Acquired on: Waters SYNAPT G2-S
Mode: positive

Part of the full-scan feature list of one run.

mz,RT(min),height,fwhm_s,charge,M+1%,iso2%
113.963,0.59,2.3e4,5,1,4,3
246.862,0.59,1.2e4,5,1,7,10
141.959,0.59,9.8e3,6,1,7,4
131.974,0.59,5.2e3,6,-,-,-
139.988,0.59,3.9e3,5,-,-,-
131.930,0.81,3.6e3,4,1,5,44
249.158,4.64,1.6e4,40,1,14,2
265.131,4.64,3.9e3,45,1,16,8
227.175,4.68,1.1e4,42,-,-,-
305.157,4.76,4.3e3,11,1,13,3
349.183,5.12,7.3e3,7,1,13,3
215.125,5.34,9.4e3,21,-,-,-
393.208,5.41,8.6e3,6,1,17,-
437.234,5.69,8.5e3,4,1,20,4
481.262,5.93,8.0e3,5,1,21,5
156.042,6.06,3.3e3,326,-,-,-
525.287,6.13,9.2e3,5,1,21,5
475.324,6.26,2.2e5,5,1,20,3
453.343,6.26,6.2e4,5,1,24,3
491.298,6.26,1.7e4,6,1,23,8
569.313,6.29,7.1e3,5,1,29,6
182.191,6.31,2.9e4,7,1,12,1
613.340,6.40,5.7e3,4,1,26,6
318.165,6.40,3.3e3,4,2,27,-
755.370,6.46,1.6e4,6,1,11,-
755.120,6.46,1.0e4,6,2,125,-
755.873,6.46,7.0e3,6,-,-,-
229.140,6.50,3.6e4,12,1,10,1
273.166,6.50,5.3e3,9,1,13,-
657.366,6.50,4.6e3,5,1,29,8
340.178,6.50,3.4e3,5,2,28,-
362.191,6.57,4.6e3,6,2,30,-
701.392,6.57,3.7e3,5,1,34,10
384.204,6.62,4.9e3,5,2,39,-
745.417,6.62,3.2e3,5,1,32,-
406.217,6.66,4.8e3,6,2,45,-
185.115,6.68,6.7e3,8,1,12,-
428.230,6.71,4.9e3,5,2,49,-
450.243,6.75,5.6e3,6,2,37,-
447.764,6.75,3.3e3,6,2,36,-
472.256,6.79,6.8e3,7,2,40,-
128.950,6.79,4.5e3,77,-,-,-
469.778,6.79,4.3e3,6,2,44,-
494.270,6.83,6.4e3,4,-,-,-
491.791,6.83,4.1e3,4,-,-,-
1036.796,6.90,2.4e4,7,1,56,84
982.280,6.90,2.3e4,6,1,61,77
1036.853,6.90,2.3e4,6,1,67,74
1036.739,6.90,2.2e4,7,1,64,-
1097.661,6.90,2.1e4,6,1,57,-
982.332,6.90,2.0e4,6,1,63,76
1036.682,6.90,2.0e4,7,1,61,-
1097.781,6.90,1.9e4,8,1,65,-
982.228,6.90,1.9e4,7,1,71,84
982.384,6.90,1.9e4,6,1,73,90
1036.907,6.90,1.9e4,8,1,75,86
1036.632,6.90,1.8e4,6,3,97,-
933.267,6.90,1.8e4,6,1,39,66
1097.843,6.90,1.8e4,8,1,87,97
982.174,6.90,1.8e4,6,1,72,102
1097.605,6.90,1.8e4,7,1,54,-
982.437,6.90,1.8e4,7,1,70,96
933.166,6.90,1.7e4,7,1,63,92
933.217,6.90,1.7e4,6,1,52,100
1097.899,6.90,1.7e4,10,1,97,104
1097.549,6.90,1.6e4,8,1,65,-
982.490,6.90,1.6e4,11,1,74,103
933.318,6.90,1.6e4,7,1,71,89
1096.663,6.90,1.6e4,6,-,-,-
1166.268,6.90,1.4e4,7,1,64,-
982.121,6.90,1.4e4,8,1,73,-
1035.741,6.90,1.4e4,9,-,-,-
1035.796,6.90,1.4e4,7,-,-,-
981.279,6.90,1.4e4,8,-,-,-
935.015,6.90,1.4e4,17,1,63,-
1166.140,6.90,1.4e4,7,1,55,-
933.366,6.90,1.4e4,6,1,69,104
982.072,6.90,1.4e4,7,1,69,-
981.226,6.90,1.4e4,6,-,-,-
1096.599,6.90,1.4e4,8,-,-,-
1097.487,6.90,1.3e4,9,-,-,-
933.114,6.90,1.3e4,6,1,88,101
1166.206,6.90,1.3e4,8,-,-,-
932.368,6.90,1.3e4,5,-,-,-
981.329,6.90,1.3e4,9,-,-,-
1166.331,6.90,1.3e4,10,1,73,-
1035.682,6.90,1.3e4,7,-,-,-
1035.903,6.90,1.3e4,8,-,-,-
981.385,6.90,1.2e4,6,-,-,-
1096.839,6.90,1.2e4,8,-,-,-
1096.726,6.90,1.2e4,9,-,-,-
933.416,6.90,1.2e4,9,2,71,-
933.068,6.90,1.2e4,6,1,88,102
1035.629,6.90,1.2e4,8,3,103,-
1098.019,6.90,1.1e4,15,-,-,-
888.871,6.90,1.1e4,6,-,-,-
932.316,6.90,1.1e4,5,-,-,-
981.438,6.90,1.1e4,9,-,-,-
1166.455,6.90,1.1e4,9,1,90,-
1166.080,6.90,1.1e4,9,2,82,-
982.595,6.90,1.0e4,9,-,-,-
888.727,6.90,1.0e4,3,1,64,98
933.015,6.90,1.0e4,5,2,80,-
982.019,6.90,1.0e4,6,-,-,-
981.491,6.90,1.0e4,9,-,-,-
1098.084,6.90,9.8e3,16,2,84,-
933.467,6.90,9.5e3,15,2,105,-
932.465,6.90,9.5e3,5,-,-,-
1036.016,6.90,9.5e3,6,2,108,-
1096.488,6.90,9.1e3,5,-,-,-
1096.903,6.90,8.9e3,9,-,-,-
981.543,6.90,8.6e3,9,-,-,-
932.165,6.90,8.4e3,3,-,-,-
1096.429,6.90,8.4e3,6,3,112,-
982.700,6.90,8.3e3,18,-,-,-
1097.427,6.90,8.1e3,6,-,-,-
889.017,6.90,8.1e3,5,1,67,-
1165.330,6.90,8.1e3,13,-,-,-
1036.128,6.90,7.9e3,10,-,-,-
887.967,6.90,7.2e3,3,-,-,-
889.917,6.90,6.2e3,3,3,148,-
1100.077,6.91,1.8e4,10,1,60,-
1099.959,6.91,1.7e4,12,-,-,-
1097.714,6.91,1.7e4,10,1,73,-
1100.133,6.91,1.7e4,11,1,98,-
1100.014,6.91,1.7e4,15,1,88,-
1168.829,6.91,1.5e4,11,2,168,-
1097.729,6.91,1.5e4,10,1,86,-
1097.953,6.91,1.4e4,10,1,104,-
1099.016,6.91,1.3e4,10,-,-,-
1168.642,6.91,1.3e4,13,2,165,-
1166.391,6.91,1.2e4,9,1,92,-
982.545,6.91,1.1e4,12,-,-,-
1037.128,6.91,1.1e4,15,2,108,-
1167.509,6.91,1.1e4,10,2,137,-
983.591,6.91,1.1e4,16,-,-,-
1096.550,6.91,1.0e4,9,-,-,-
932.267,6.91,1.0e4,5,-,-,-
1096.790,6.91,1.0e4,8,-,-,-
891.828,6.91,9.7e3,15,-,-,-
891.968,6.91,9.4e3,16,-,-,-
1166.517,6.91,9.1e3,11,-,-,-
1165.269,6.91,8.6e3,5,-,-,-
981.595,6.91,8.1e3,11,-,-,-
1098.136,6.91,8.1e3,18,2,125,-
982.648,6.91,7.8e3,19,-,-,-
933.869,6.91,7.6e3,14,3,115,-
1036.074,6.91,7.2e3,12,2,172,-
1166.646,6.91,6.9e3,13,2,112,-
1035.511,6.91,6.5e3,6,3,258,-
850.648,6.91,6.3e3,6,-,-,-
850.559,6.91,6.2e3,7,-,-,-
1097.308,6.91,6.1e3,10,-,-,-
850.697,6.91,5.8e3,5,-,-,-
1036.528,6.91,5.7e3,12,-,-,-
1036.405,6.91,5.7e3,8,-,-,-
1036.350,6.91,5.4e3,10,-,-,-
935.564,6.94,2.5e4,15,1,43,-
984.541,6.94,1.8e4,13,1,84,-
1039.071,6.94,1.8e4,11,3,224,-
1100.192,6.94,1.8e4,14,1,65,-
984.119,6.94,1.8e4,13,1,92,-
985.488,6.94,1.7e4,11,-,-,-
1100.253,6.94,1.6e4,16,1,79,-
1040.181,6.94,1.6e4,13,2,65,-
934.915,6.94,1.4e4,18,2,130,-
934.607,6.94,1.2e4,10,2,116,-
1099.191,6.94,1.2e4,15,-,-,-
983.540,6.94,1.1e4,12,-,-,-
891.729,6.94,9.1e3,15,-,-,-
1167.764,6.94,9.1e3,13,2,197,-
890.302,6.94,9.0e3,14,3,121,-
982.857,6.94,8.6e3,19,-,-,-
890.157,6.94,8.1e3,17,3,104,-
1101.101,6.94,7.9e3,11,3,219,-
891.920,6.94,7.9e3,19,-,-,-
891.874,6.94,7.2e3,8,-,-,-
933.810,6.94,7.2e3,18,2,156,-
1097.363,6.94,6.5e3,15,-,-,-
890.107,6.94,6.5e3,9,3,135,-
1166.709,6.94,6.4e3,17,2,91,-
890.062,6.94,6.1e3,8,3,162,-
1100.604,6.96,3.6e4,13,1,48,16
984.804,6.96,3.4e4,13,1,39,-
1100.487,6.96,3.3e4,12,1,50,-
1100.546,6.96,3.3e4,13,1,50,19
984.751,6.96,3.2e4,13,1,49,-
984.856,6.96,3.1e4,13,1,36,-
1100.662,6.96,3.0e4,13,1,50,-
1100.720,6.96,3.0e4,14,1,45,-
984.909,6.96,3.0e4,14,1,33,-
1100.426,6.96,2.9e4,13,1,60,-
984.961,6.96,2.9e4,12,1,36,-
984.698,6.96,2.8e4,13,1,54,-
1100.778,6.96,2.8e4,12,1,40,-
1099.544,6.96,2.7e4,15,-,-,-
984.646,6.96,2.6e4,13,1,63,-
1100.369,6.96,2.5e4,13,1,72,-
1099.489,6.96,2.3e4,14,-,-,-
1099.603,6.96,2.3e4,12,-,-,-
983.908,6.96,2.3e4,12,-,-,-
1099.427,6.96,2.2e4,14,-,-,-
1100.311,6.96,2.2e4,14,1,69,-
1100.839,6.96,2.1e4,14,1,48,-
1099.368,6.96,2.1e4,10,-,-,-
983.856,6.96,2.1e4,14,-,-,-
984.066,6.96,2.1e4,14,1,94,38
983.960,6.96,2.0e4,13,-,-,-
935.514,6.96,2.0e4,15,1,58,-
983.805,6.96,2.0e4,14,-,-,-
1038.737,6.96,1.9e4,14,2,126,-
1099.781,6.96,1.8e4,14,-,-,-
934.764,6.96,1.7e4,14,2,69,-
934.713,6.96,1.7e4,13,2,101,-
934.618,6.96,1.5e4,14,2,87,-
1038.236,6.96,1.5e4,14,3,149,-
934.812,6.96,1.5e4,13,2,92,-
934.662,6.96,1.5e4,13,2,106,-
983.698,6.96,1.5e4,15,-,-,-
983.644,6.96,1.5e4,13,-,-,-
1040.516,6.96,1.5e4,14,-,-,-
1167.952,6.96,1.4e4,13,2,98,-
1101.247,6.96,1.3e4,12,-,-,-
891.154,6.96,1.3e4,15,-,-,-
935.913,6.96,1.2e4,13,2,100,-
1038.191,6.96,1.2e4,14,3,211,-
1098.425,6.96,1.1e4,14,2,67,-
1098.487,6.96,1.1e4,16,2,78,-
934.563,6.96,1.1e4,16,-,-,-
1037.591,6.96,1.0e4,11,-,-,-
983.015,6.96,9.8e3,14,-,-,-
1037.457,6.96,9.7e3,15,3,137,-
982.803,6.96,9.5e3,14,-,-,-
1098.243,6.96,9.4e3,15,2,80,-
1167.199,6.96,9.2e3,13,2,94,-
890.202,6.96,8.8e3,15,3,114,-
1098.970,6.96,8.7e3,10,3,195,-
1037.349,6.96,8.6e3,18,3,140,-
1101.890,6.96,8.4e3,14,-,-,-
982.907,6.96,8.3e3,16,-,-,-
890.346,6.96,8.2e3,17,3,112,-
936.208,6.96,8.2e3,7,2,89,-
1098.197,6.96,8.0e3,14,-,-,-
1098.259,6.96,8.0e3,18,3,144,-
982.758,6.96,7.7e3,11,-,-,-
933.765,6.96,7.7e3,9,2,93,-
1166.964,6.96,7.4e3,8,-,-,-
933.713,6.96,7.1e3,15,2,123,-
933.857,6.96,6.7e3,11,2,143,-
1041.292,6.96,6.2e3,11,-,-,-
1039.292,6.97,2.6e4,15,3,114,-
1038.403,6.97,2.3e4,13,-,-,-
985.012,6.97,2.2e4,13,1,40,-
1099.663,6.97,2.1e4,15,-,-,-
1099.380,6.97,1.9e4,9,3,114,-
984.013,6.97,1.9e4,15,-,-,-
984.591,6.97,1.8e4,16,1,94,-
1168.141,6.97,1.7e4,14,-,-,-
1100.955,6.97,1.6e4,13,1,55,-
983.751,6.97,1.6e4,16,-,-,-
985.173,6.97,1.2e4,14,-,-,-
1038.179,6.97,1.1e4,16,3,228,-
1037.403,6.97,1.1e4,13,-,-,-
1098.366,6.97,9.6e3,14,-,-,-
1167.829,6.97,9.5e3,15,2,178,-
982.961,6.97,9.3e3,16,-,-,-
1037.294,6.97,9.2e3,15,3,131,-
985.334,6.97,9.0e3,17,-,-,-
1097.802,6.97,8.8e3,10,2,93,-
1037.183,6.97,8.6e3,16,3,133,-
1169.784,6.97,8.2e3,12,-,-,-
1098.179,6.97,8.2e3,12,3,107,-
1167.017,6.97,8.0e3,14,-,-,-
1098.120,6.97,7.6e3,16,1,108,-
1166.944,6.97,7.5e3,13,3,124,-
982.745,6.97,7.4e3,13,-,-,-
1166.892,6.97,7.4e3,15,2,151,-
1098.454,6.97,7.3e3,8,-,-,-
1040.851,6.97,7.1e3,13,-,-,-
1096.889,6.97,5.5e3,17,-,-,-
1101.032,6.99,9.7e3,9,2,168,-
1040.739,6.99,9.6e3,13,2,64,-
1098.003,6.99,8.6e3,13,2,102,-
936.064,6.99,8.2e3,21,2,129,-
1098.064,6.99,7.5e3,14,3,105,-
1037.240,6.99,7.4e3,19,3,143,-
1102.064,6.99,7.1e3,11,-,-,-
982.526,6.99,6.5e3,6,-,-,-
1166.834,6.99,6.5e3,14,-,-,-
1170.885,6.99,6.2e3,7,-,-,-
1040.894,6.99,6.2e3,14,3,99,-
1099.632,7.01,1.2e4,8,-,-,-
1101.789,7.01,1.0e4,19,-,-,-
1098.472,7.01,8.9e3,10,-,-,-
1102.190,7.01,6.4e3,15,-,-,-
1102.247,7.01,6.4e3,7,-,-,-
1098.708,7.01,6.2e3,12,-,-,-
1036.183,7.01,5.5e3,7,-,-,-
1099.483,7.02,1.9e4,10,-,-,-
1167.459,7.02,6.4e3,9,-,-,-
1038.002,7.02,5.7e3,15,-,-,-
1100.000,7.04,8.3e3,10,-,-,-
1102.029,7.04,7.9e3,13,-,-,-
1038.094,7.04,5.6e3,7,-,-,-
1112.320,7.06,9.6e3,11,-,-,-
1112.258,7.06,9.0e3,15,-,-,-
1050.576,7.06,7.9e3,12,-,-,-
1112.381,7.06,7.8e3,13,-,-,-
1112.370,7.06,7.7e3,7,-,-,-
1112.202,7.06,7.4e3,15,-,-,-
1112.495,7.06,7.0e3,9,-,-,-
1111.258,7.06,6.8e3,10,-,-,-
1181.775,7.06,6.7e3,13,-,-,-
1181.650,7.06,6.4e3,12,-,-,-
1111.442,7.06,6.4e3,14,1,109,-
995.444,7.06,6.3e3,12,-,-,-
995.284,7.06,5.9e3,13,-,-,-
1181.962,7.06,5.9e3,12,-,-,-
1111.376,7.06,5.9e3,15,-,-,-
1181.589,7.06,5.4e3,15,-,-,-
1050.635,7.09,7.8e3,14,-,-,-
1101.774,7.09,7.7e3,11,-,-,-
1050.521,7.09,7.1e3,13,-,-,-
1181.713,7.09,6.7e3,12,-,-,-
1050.466,7.09,6.6e3,13,-,-,-
1101.471,7.09,6.5e3,12,-,-,-
995.343,7.09,6.4e3,10,-,-,-
1112.140,7.09,6.4e3,13,-,-,-
1111.201,7.09,6.0e3,15,-,-,-
1050.362,7.09,5.9e3,12,3,132,-
1181.901,7.09,5.9e3,13,-,-,-
1111.311,7.09,5.9e3,14,-,-,-
1111.136,7.09,5.7e3,14,-,-,-
1049.520,7.09,5.6e3,13,-,-,-
1112.080,7.09,5.5e3,13,-,-,-
1180.715,7.09,5.0e3,15,-,-,-
945.623,7.09,4.2e3,7,-,-,-
934.716,7.10,8.7e3,9,-,-,-
995.390,7.10,6.9e3,9,-,-,-
1181.838,7.10,6.3e3,12,-,-,-
1050.407,7.10,5.8e3,13,3,100,-
1050.800,7.10,5.6e3,11,-,-,-
1111.389,7.10,5.0e3,12,-,-,-
995.233,7.10,4.7e3,17,-,-,-
1180.526,7.10,4.7e3,16,-,-,-
982.594,7.10,4.5e3,15,-,-,-
995.124,7.10,4.0e3,7,-,-,-
1049.579,7.12,6.2e3,13,-,-,-
935.070,7.12,5.9e3,14,-,-,-
1049.636,7.12,5.5e3,14,-,-,-
1050.864,7.12,5.4e3,6,-,-,-
1049.465,7.12,4.8e3,13,-,-,-
936.208,7.12,4.4e3,10,-,-,-
1111.021,7.12,3.9e3,6,-,-,-
1112.546,7.14,6.0e3,9,-,-,-
1098.793,7.14,4.1e3,13,-,-,-
934.600,7.14,4.0e3,22,-,-,-
1050.849,7.14,3.9e3,12,-,-,-
994.395,7.14,3.6e3,8,-,-,-
1111.271,7.15,3.8e3,17,-,-,-
1098.765,7.15,3.6e3,8,-,-,-
1099.795,7.17,5.3e3,7,-,-,-
1038.255,7.17,5.2e3,9,-,-,-
1040.003,7.17,4.7e3,17,-,-,-
1168.081,7.19,5.4e3,17,-,-,-
1039.157,7.19,5.1e3,8,-,-,-
933.316,7.21,3.7e3,11,-,-,-
1101.500,7.23,5.2e3,10,-,-,-
1112.268,7.23,4.7e3,17,-,-,-
1098.372,7.23,3.3e3,19,-,-,-
935.418,7.25,5.5e3,23,-,-,-
1101.664,7.25,4.2e3,27,-,-,-
1102.126,7.25,3.6e3,15,-,-,-
1169.517,7.27,5.1e3,10,-,-,-
936.569,7.27,4.0e3,12,-,-,-
1112.364,7.27,3.4e3,22,-,-,-
982.116,7.27,3.3e3,9,-,-,-
936.715,7.27,3.2e3,11,-,-,-
985.761,7.28,3.9e3,13,-,-,-
1099.811,7.28,3.4e3,10,-,-,-
1099.673,7.30,4.7e3,16,-,-,-
934.270,7.30,3.8e3,7,-,-,-
1170.081,7.30,3.3e3,25,-,-,-
935.870,7.32,4.4e3,17,-,-,-
1101.438,7.32,3.7e3,17,-,-,-
1099.449,7.32,3.2e3,16,3,150,-
935.818,7.34,4.2e3,24,-,-,-
1169.432,7.34,3.6e3,7,-,-,-
1100.277,7.34,3.2e3,9,-,-,-
1099.426,7.35,5.1e3,31,-,-,-
1038.527,7.35,4.7e3,17,-,-,-
1101.316,7.35,3.4e3,21,-,-,-
1101.374,7.40,3.9e3,26,-,-,-
934.461,7.41,3.4e3,13,-,-,-
934.313,7.41,3.2e3,18,-,-,-
1168.392,7.41,3.2e3,28,2,107,-
1169.145,7.43,4.5e3,25,-,-,-
1099.380,7.45,3.8e3,11,-,-,-
1168.130,7.45,3.6e3,6,-,-,-
1100.663,7.46,5.7e3,21,-,-,-
